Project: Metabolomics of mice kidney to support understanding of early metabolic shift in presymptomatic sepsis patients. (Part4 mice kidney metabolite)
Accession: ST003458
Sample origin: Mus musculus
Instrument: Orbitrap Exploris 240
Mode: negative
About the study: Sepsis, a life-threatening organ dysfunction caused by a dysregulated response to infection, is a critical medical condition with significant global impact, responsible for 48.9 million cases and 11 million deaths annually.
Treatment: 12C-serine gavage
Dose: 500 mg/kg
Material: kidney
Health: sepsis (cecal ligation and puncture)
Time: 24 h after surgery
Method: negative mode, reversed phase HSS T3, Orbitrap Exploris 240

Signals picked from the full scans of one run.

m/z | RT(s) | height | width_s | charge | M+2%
99.926 | 125 | 3.3e5 | 4 | - | -
172.947 | 125 | 1.3e5 | 6 | - | -
115.921 | 125 | 5.5e4 | 6 | - | -
169.899 | 125 | 7.7e4 | 8 | - | -
227.937 | 126 | 3.1e5 | 4 | - | -
187.978 | 126 | 2.5e5 | 4 | - | -
229.952 | 126 | 2.1e5 | 4 | - | -
346.880 | 126 | 2.1e5 | 5 | 1 | -
232.976 | 126 | 1.9e5 | 3 | - | -
178.920 | 126 | 1.8e5 | 4 | - | -
268.978 | 126 | 1.7e5 | 4 | - | -
229.972 | 126 | 1.6e5 | 4 | - | -
183.947 | 126 | 1.4e5 | 4 | - | -
188.949 | 126 | 1.4e5 | 5 | - | -
420.916 | 126 | 1.3e5 | 4 | 1 | -
313.004 | 126 | 1.3e5 | 2 | - | -
332.900 | 126 | 1.2e5 | 4 | - | -
144.959 | 126 | 1.2e5 | 4 | - | -
464.942 | 126 | 1.0e5 | 4 | - | -
185.963 | 126 | 1.0e5 | 4 | - | -
203.014 | 126 | 9.6e4 | 4 | - | -
392.885 | 126 | 7.6e4 | 5 | 1 | 12
234.976 | 126 | 7.3e4 | 3 | - | -
115.021 | 126 | 7.0e4 | 4 | - | -
376.927 | 126 | 6.8e4 | 2 | - | -
87.009 | 126 | 6.7e4 | 5 | - | -
267.944 | 126 | 6.6e4 | 4 | - | -
227.973 | 126 | 6.4e4 | 4 | - | -
410.887 | 126 | 6.2e4 | 4 | - | -
201.038 | 126 | 5.7e4 | 3 | - | -
180.917 | 126 | 5.2e4 | 4 | - | -
221.012 | 126 | 5.0e4 | 2 | - | -
71.014 | 126 | 5.0e4 | 5 | - | -
155.952 | 127 | 4.0e5 | 4 | - | -
377.898 | 127 | 7.2e4 | 4 | 1 | 56
256.911 | 127 | 6.4e4 | 6 | - | -
535.829 | 127 | 6.1e4 | 4 | 1 | -
189.957 | 127 | 5.4e4 | 7 | - | -
171.896 | 127 | 5.1e4 | 7 | - | -
213.889 | 128 | 2.8e5 | 8 | - | -
215.886 | 128 | 1.8e5 | 8 | - | -
223.918 | 128 | 1.6e5 | 8 | - | -
233.947 | 128 | 1.3e5 | 7 | - | -
262.909 | 128 | 9.6e4 | 7 | - | -
422.896 | 128 | 7.3e4 | 5 | - | -
259.910 | 128 | 7.2e4 | 7 | - | -
262.087 | 128 | 7.1e4 | 3 | - | -
334.880 | 128 | 6.9e4 | 6 | - | -
179.928 | 128 | 6.7e4 | 7 | - | -
225.915 | 128 | 6.4e4 | 6 | - | -
260.909 | 128 | 6.3e4 | 7 | - | -
537.808 | 128 | 5.3e4 | 5 | - | -
133.906 | 129 | 5.0e4 | 3 | - | -
379.877 | 130 | 7.6e4 | 6 | - | -
369.848 | 130 | 5.0e4 | 4 | - | -
244.130 | 130 | 2.8e5 | 4 | 1 | -
228.099 | 130 | 5.8e4 | 4 | - | -
132.868 | 131 | 3.3e5 | 7 | - | -
134.865 | 131 | 2.7e5 | 6 | - | -
155.874 | 131 | 1.8e5 | 5 | - | -
136.863 | 131 | 1.1e5 | 6 | - | -
341.984 | 132 | 1.7e5 | 4 | 1 | 70
352.013 | 132 | 9.4e4 | 4 | - | -
173.093 | 132 | 6.7e4 | 4 | - | -
201.957 | 133 | 1.5e5 | 4 | - | -
243.968 | 133 | 1.3e5 | 3 | - | -
157.968 | 133 | 8.9e4 | 4 | - | -
173.963 | 133 | 8.2e4 | 3 | - | -
362.041 | 133 | 6.5e4 | 4 | - | -
134.895 | 133 | 5.6e4 | 4 | - | -
115.921 | 133 | 5.3e4 | 8 | - | -
116.929 | 134 | 2.7e5 | 13 | - | -
123.902 | 135 | 1.4e5 | 7 | - | -
189.871 | 135 | 1.2e5 | 10 | - | -
102.934 | 135 | 8.2e4 | 9 | - | -
242.887 | 135 | 5.1e4 | 10 | - | -
656.715 | 136 | 5.6e4 | 11 | 1 | 26
145.881 | 137 | 5.3e4 | 10 | - | -
129.867 | 138 | 1.5e5 | 11 | - | -
191.020 | 138 | 8.7e4 | 7 | - | -
228.846 | 138 | 7.2e4 | 10 | - | -
165.844 | 138 | 6.2e4 | 10 | - | -
283.856 | 138 | 6.0e4 | 9 | - | -
265.890 | 138 | 9.7e4 | 10 | - | -
102.949 | 139 | 2.2e5 | 3 | - | -
237.055 | 140 | 1.5e5 | 4 | - | -
213.918 | 140 | 7.3e4 | 4 | - | -
312.879 | 140 | 6.3e4 | 4 | - | -
299.919 | 140 | 6.2e4 | 5 | - | -
230.966 | 140 | 5.9e4 | 4 | - | -
157.931 | 140 | 5.6e4 | 5 | - | -
309.956 | 140 | 5.4e4 | 4 | - | -
442.017 | 141 | 4.1e5 | 3 | 1 | -
272.909 | 141 | 3.7e5 | 4 | - | -
451.905 | 141 | 3.6e5 | 3 | 1 | -
282.937 | 141 | 3.1e5 | 4 | - | -
510.005 | 141 | 2.9e5 | 3 | - | -
385.983 | 141 | 2.6e5 | 3 | - | -
274.906 | 141 | 2.5e5 | 4 | - | -
293.975 | 141 | 2.4e5 | 4 | - | -
248.976 | 141 | 2.4e5 | 3 | - | -
360.953 | 141 | 2.3e5 | 4 | 1 | -
348.859 | 141 | 2.2e5 | 22 | 1 | -
463.999 | 141 | 1.9e5 | 3 | - | -
233.953 | 141 | 1.8e5 | 3 | - | -
352.022 | 141 | 1.8e5 | 3 | - | -
301.982 | 141 | 1.7e5 | 3 | 1 | -
308.885 | 141 | 1.6e5 | 4 | - | -
310.882 | 141 | 1.6e5 | 4 | - | -
232.931 | 141 | 1.3e5 | 5 | - | -
283.946 | 141 | 1.3e5 | 4 | - | -
238.947 | 141 | 1.2e5 | 3 | - | -
273.917 | 141 | 1.2e5 | 3 | - | -
338.971 | 141 | 1.2e5 | 3 | - | -
614.838 | 141 | 1.1e5 | 4 | 1 | -
188.941 | 141 | 1.1e5 | 4 | 1 | -
406.959 | 141 | 1.1e5 | 4 | - | -
284.934 | 141 | 1.1e5 | 4 | - | -
350.924 | 141 | 1.1e5 | 4 | - | -
223.924 | 141 | 1.0e5 | 3 | - | -
305.944 | 141 | 9.7e4 | 4 | - | -
499.976 | 141 | 9.1e4 | 3 | - | -
274.859 | 141 | 9.0e4 | 22 | 1 | -
336.992 | 141 | 8.5e4 | 3 | - | -
158.908 | 141 | 8.4e4 | 6 | - | -
405.899 | 141 | 8.3e4 | 3 | - | -
387.980 | 141 | 8.1e4 | 3 | - | -
170.833 | 141 | 7.7e4 | 9 | - | -
290.987 | 141 | 7.5e4 | 3 | - | -
717.883 | 141 | 7.3e4 | 3 | - | -
326.964 | 141 | 7.3e4 | 3 | - | -
290.971 | 141 | 6.8e4 | 4 | - | -
294.962 | 141 | 6.5e4 | 3 | - | -
441.876 | 141 | 6.1e4 | 4 | - | -
229.937 | 141 | 5.7e4 | 5 | - | -
449.910 | 141 | 5.5e4 | 3 | - | -
175.942 | 141 | 5.2e4 | 5 | - | -
185.947 | 141 | 5.2e4 | 5 | - | -
183.848 | 141 | 5.1e4 | 4 | - | -
132.868 | 141 | 2.3e5 | 5 | - | -
155.874 | 141 | 2.1e5 | 5 | - | -
162.839 | 141 | 2.1e5 | 5 | - | -
160.842 | 141 | 2.0e5 | 5 | - | -
134.865 | 141 | 1.9e5 | 5 | - | -
157.872 | 141 | 1.2e5 | 4 | - | -
134.988 | 141 | 7.9e4 | 97 | - | -
164.836 | 141 | 7.3e4 | 5 | - | -
136.863 | 141 | 7.2e4 | 5 | - | -
126.881 | 141 | 7.1e4 | 4 | - | -
168.836 | 141 | 5.6e4 | 8 | - | -
339.838 | 141 | 4.9e4 | 4 | - | -
285.874 | 144 | 1.3e5 | 4 | - | -
295.903 | 144 | 1.0e5 | 4 | - | -
115.004 | 144 | 9.7e4 | 4 | - | -
305.932 | 144 | 9.6e4 | 4 | 1 | -
287.871 | 144 | 6.6e4 | 4 | - | -
277.937 | 144 | 6.5e4 | 4 | - | -
275.845 | 144 | 6.3e4 | 4 | - | -
71.014 | 144 | 5.8e4 | 4 | - | -
277.842 | 144 | 5.6e4 | 4 | - | -
267.908 | 144 | 5.2e4 | 4 | - | -
235.076 | 145 | 6.6e4 | 4 | - | -
116.929 | 146 | 3.1e5 | 11 | - | -
144.923 | 146 | 2.2e5 | 5 | - | -
119.908 | 146 | 1.2e5 | 5 | - | -
101.934 | 146 | 8.5e4 | 4 | - | -
115.921 | 146 | 7.3e4 | 4 | - | -
134.895 | 146 | 5.8e4 | 5 | - | -
99.926 | 146 | 5.7e4 | 4 | - | -
163.897 | 146 | 5.4e4 | 4 | - | -
102.934 | 146 | 7.3e4 | 8 | - | -
132.868 | 149 | 2.5e5 | 5 | - | -
134.865 | 149 | 1.8e5 | 6 | - | -
231.871 | 149 | 5.8e4 | 122 | - | -
126.881 | 149 | 5.6e4 | 9 | - | -
155.874 | 149 | 1.7e5 | 6 | - | -
258.182 | 149 | 1.5e5 | 5 | 1 | -
157.872 | 149 | 1.1e5 | 6 | - | -
247.003 | 149 | 7.1e4 | 5 | - | -
136.863 | 149 | 7.0e4 | 6 | - | -
257.914 | 149 | 6.0e4 | 12 | - | -
102.949 | 150 | 2.4e5 | 11 | - | -
229.874 | 150 | 1.9e5 | 108 | - | -
219.845 | 150 | 1.9e5 | 83 | - | -
221.842 | 150 | 1.3e5 | 60 | - | -
181.995 | 150 | 8.0e4 | 4 | - | -
197.808 | 151 | 2.2e5 | 6 | - | -
195.811 | 151 | 1.7e5 | 6 | - | -
199.805 | 151 | 9.9e4 | 6 | - | -
177.845 | 151 | 5.4e4 | 9 | - | -
122.894 | 151 | 5.3e4 | 42 | - | -
161.850 | 151 | 3.2e5 | 29 | 1 | 103
187.874 | 151 | 2.4e5 | 29 | - | -
219.863 | 151 | 2.3e5 | 29 | - | -
213.873 | 151 | 1.3e5 | 29 | - | -
123.878 | 151 | 1.3e5 | 29 | - | -
228.846 | 151 | 1.2e5 | 13 | - | -
165.844 | 151 | 1.2e5 | 9 | - | -
145.881 | 151 | 7.3e4 | 17 | - | -
102.934 | 151 | 6.9e4 | 4 | - | -
